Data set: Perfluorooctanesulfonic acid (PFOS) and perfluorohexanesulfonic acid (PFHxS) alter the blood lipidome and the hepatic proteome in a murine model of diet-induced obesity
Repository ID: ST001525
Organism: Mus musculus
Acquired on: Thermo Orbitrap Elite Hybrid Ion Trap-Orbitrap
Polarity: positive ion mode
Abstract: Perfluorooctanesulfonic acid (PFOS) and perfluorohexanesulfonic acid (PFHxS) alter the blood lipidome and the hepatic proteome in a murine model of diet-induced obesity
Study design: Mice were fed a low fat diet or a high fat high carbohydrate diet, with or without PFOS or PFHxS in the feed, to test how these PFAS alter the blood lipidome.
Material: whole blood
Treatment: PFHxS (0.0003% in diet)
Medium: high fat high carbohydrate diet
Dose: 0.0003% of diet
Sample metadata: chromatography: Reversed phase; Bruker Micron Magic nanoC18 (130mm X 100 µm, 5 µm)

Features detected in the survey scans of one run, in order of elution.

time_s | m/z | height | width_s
2963 | 429.441 | 6.3e3 | 48
2963 | 476.040 | 5.1e3 | 45
2963 | 355.443 | 3.0e3 | 25
2968 | 370.086 | 4.9e3 | 21
2968 | 451.110 | 4.6e3 | 21
2968 | 460.988 | 4.5e3 | 29
2968 | 355.491 | 4.4e3 | 32
2968 | 429.529 | 4.2e3 | 37
2976 | 558.152 | 1.8e4 | 57
2980 | 414.064 | 1.1e4 | 68
2985 | 607.621 | 1.1e4 | 35
2985 | 370.355 | 1.0e4 | 56
2985 | 567.069 | 9.2e3 | 173
2985 | 404.943 | 6.5e3 | 19
2985 | 459.136 | 6.5e3 | 33
2985 | 354.695 | 5.7e3 | 48
2985 | 428.593 | 5.5e3 | 36
2985 | 429.592 | 5.4e3 | 29
2989 | 534.969 | 2.0e4 | 116
2989 | 652.193 | 1.9e4 | 56
2989 | 537.165 | 1.6e4 | 121
2989 | 538.161 | 1.2e4 | 40
2989 | 788.108 | 6.4e3 | 85
2991 | 368.389 | 1.3e4 | 60
2991 | 397.117 | 1.3e4 | 101
2991 | 935.200 | 1.1e4 | 15
2991 | 593.597 | 8.9e3 | 48
2991 | 354.806 | 8.5e3 | 40
2991 | 428.740 | 7.7e3 | 52
2991 | 355.336 | 5.8e3 | 85
2995 | 487.075 | 1.8e4 | 31
2995 | 1333.343 | 1.5e4 | 59
2995 | 423.324 | 1.5e4 | 27
2995 | 537.535 | 1.5e4 | 44
2995 | 404.979 | 1.3e4 | 40
2995 | 400.378 | 1.3e4 | 39
2995 | 771.077 | 1.2e4 | 31
2995 | 570.546 | 9.6e3 | 56
2995 | 600.114 | 9.4e3 | 28
2995 | 485.151 | 9.3e3 | 39
2995 | 435.044 | 8.7e3 | 31
3000 | 358.048 | 1.6e4 | 91
3000 | 1025.215 | 1.3e4 | 59
3000 | 1170.275 | 1.3e4 | 35
3000 | 563.109 | 1.3e4 | 71
3000 | 457.084 | 1.0e4 | 52
3000 | 699.056 | 1.0e4 | 36
3000 | 1169.275 | 9.4e3 | 28
3000 | 641.088 | 9.3e3 | 27
3000 | 547.133 | 8.7e3 | 31
3000 | 384.986 | 8.5e3 | 35
3000 | 1408.364 | 8.5e3 | 60
3004 | 471.135 | 1.3e4 | 60
3004 | 354.337 | 1.3e4 | 134
3004 | 488.082 | 1.2e4 | 27
3007 | 549.058 | 1.6e4 | 87
3016 | 826.212 | 1.9e4 | 52
3016 | 1023.214 | 1.8e4 | 47
3016 | 1095.255 | 1.8e4 | 47
3016 | 1064.208 | 1.4e4 | 32
3016 | 670.154 | 1.3e4 | 67
3020 | 825.212 | 2.0e4 | 32
3020 | 949.196 | 1.9e4 | 48
3020 | 702.320 | 1.9e4 | 31
3020 | 697.058 | 1.8e4 | 79
3020 | 1056.272 | 1.8e4 | 35
3020 | 786.130 | 1.7e4 | 58
3020 | 563.165 | 1.6e4 | 60
3020 | 675.105 | 1.5e4 | 47
3020 | 623.076 | 1.4e4 | 43
3020 | 698.059 | 1.4e4 | 75
3020 | 582.102 | 1.4e4 | 75
3020 | 792.243 | 1.3e4 | 31
3024 | 834.218 | 1.9e4 | 35
3024 | 491.036 | 1.7e4 | 83
3024 | 571.167 | 1.6e4 | 56
3028 | 787.108 | 1.9e4 | 48
3028 | 625.037 | 1.9e4 | 92
3028 | 550.628 | 1.8e4 | 71
3028 | 555.190 | 1.8e4 | 43
3028 | 495.188 | 1.8e4 | 36
3028 | 810.503 | 1.6e4 | 44
3028 | 714.091 | 1.5e4 | 71
3028 | 559.131 | 1.5e4 | 60
3028 | 616.193 | 1.5e4 | 40
3028 | 671.153 | 1.5e4 | 40
3028 | 579.534 | 1.4e4 | 83
3032 | 452.076 | 1.6e4 | 75
3035 | 517.123 | 1.6e4 | 91
3039 | 768.553 | 1.9e4 | 77
3039 | 525.180 | 1.5e4 | 55
3039 | 457.084 | 1.0e4 | 28
3039 | 471.135 | 9.2e3 | 53
3039 | 455.350 | 8.8e3 | 20
3039 | 555.172 | 8.0e3 | 31
3043 | 754.615 | 1.6e4 | 73
3043 | 475.039 | 1.3e4 | 120
3043 | 736.575 | 1.3e4 | 74
3043 | 459.136 | 1.1e4 | 57
3043 | 647.501 | 8.9e3 | 66
3047 | 397.117 | 1.5e4 | 61
3047 | 780.550 | 1.3e4 | 58
3047 | 774.601 | 1.2e4 | 78
3047 | 812.615 | 1.2e4 | 24
3047 | 772.621 | 8.8e3 | 58
3047 | 385.117 | 8.3e3 | 45
3051 | 401.341 | 1.2e4 | 70
3051 | 381.298 | 1.0e4 | 62
3055 | 384.334 | 7.3e3 | 63
3055 | 441.298 | 6.6e3 | 37
3055 | 367.336 | 6.2e3 | 70
3055 | 353.267 | 5.8e3 | 54
3059 | 360.323 | 9.5e3 | 46
3059 | 366.373 | 7.3e3 | 59
3059 | 423.324 | 3.7e3 | 42
3068 | 832.582 | 1.1e4 | 58
3068 | 770.605 | 7.3e3 | 62
3068 | 551.328 | 5.1e3 | 25
3068 | 773.624 | 4.9e3 | 38
3068 | 648.504 | 4.5e3 | 46
3068 | 402.345 | 4.2e3 | 38
3068 | 755.618 | 4.1e3 | 38
3068 | 483.133 | 3.7e3 | 33
3068 | 411.094 | 3.7e3 | 46
3072 | 706.536 | 1.7e4 | 82
3072 | 731.604 | 8.9e3 | 63
3072 | 590.320 | 7.3e3 | 46
3072 | 744.552 | 6.9e3 | 38
3072 | 800.614 | 5.7e3 | 50
3072 | 796.581 | 5.2e3 | 38
3072 | 754.535 | 5.2e3 | 50
3072 | 813.543 | 5.1e3 | 46
3072 | 622.369 | 5.0e3 | 50
3072 | 525.373 | 5.0e3 | 34
3072 | 752.557 | 4.5e3 | 25
3072 | 746.568 | 3.4e3 | 47
3072 | 403.981 | 3.3e3 | 46
3076 | 811.159 | 5.1e3 | 25
3076 | 798.562 | 4.9e3 | 50
3080 | 495.328 | 1.2e4 | 38
3080 | 516.305 | 9.8e3 | 50
3080 | 567.323 | 7.5e3 | 33
3080 | 694.134 | 3.9e3 | 25
3080 | 788.541 | 3.9e3 | 29
3080 | 620.353 | 3.9e3 | 38
3084 | 524.370 | 1.7e4 | 80
3084 | 464.314 | 1.1e4 | 40
3084 | 393.297 | 4.0e3 | 30
3088 | 504.305 | 6.0e3 | 21
3088 | 618.375 | 4.2e3 | 43
3088 | 775.603 | 3.3e3 | 29
3093 | 468.308 | 1.8e4 | 45
3093 | 482.324 | 1.3e4 | 48
3093 | 490.290 | 3.2e3 | 27
3097 | 395.367 | 1.3e4 | 84
3097 | 363.196 | 2.9e3 | 72
3101 | 450.298 | 6.1e3 | 37
3101 | 364.261 | 4.9e3 | 55
3101 | 377.176 | 1.6e3 | 24
3110 | 430.912 | 2.5e3 | 22
3112 | 477.357 | 1.3e3 | 71
3112 | 443.253 | 1.0e3 | 11
3112 | 452.076 | 8.7e2 | 11
3115 | 371.162 | 5.5e3 | 54
3117 | 461.951 | 9.5e2 | 10
3118 | 591.323 | 1.2e3 | 10
3121 | 550.328 | 7.3e3 | 34
3121 | 385.178 | 3.4e3 | 71
3121 | 361.273 | 3.2e3 | 71
3125 | 439.341 | 3.2e3 | 84
3127 | 391.091 | 3.2e3 | 22
3127 | 391.591 | 2.6e3 | 23
3127 | 371.358 | 1.2e3 | 37
3130 | 467.337 | 1.3e3 | 36
3135 | 840.573 | 1.3e3 | 109
3139 | 471.131 | 1.5e4 | 24
3139 | 449.149 | 1.0e4 | 24
3139 | 575.502 | 2.0e3 | 80
3139 | 601.087 | 1.8e3 | 24
3139 | 417.206 | 1.6e3 | 33
3139 | 397.106 | 1.3e3 | 38
3139 | 838.195 | 1.1e3 | 31
3144 | 514.160 | 1.3e3 | 21
3144 | 775.566 | 1.0e3 | 37
3148 | 433.153 | 1.7e4 | 46
3148 | 495.128 | 1.2e4 | 46
3148 | 528.344 | 9.7e3 | 54
3148 | 377.091 | 6.0e3 | 80
3148 | 387.193 | 5.6e3 | 46
3148 | 443.929 | 3.9e3 | 43
3148 | 465.250 | 2.9e3 | 46
3148 | 461.939 | 1.9e3 | 39
3148 | 487.105 | 1.6e3 | 33
3148 | 562.349 | 1.5e3 | 46
3148 | 625.518 | 1.3e3 | 66
3148 | 484.955 | 1.1e3 | 37
3151 | 506.360 | 1.1e4 | 63
3151 | 418.880 | 7.6e3 | 42
3151 | 504.345 | 7.5e3 | 56
3151 | 399.080 | 7.0e3 | 70
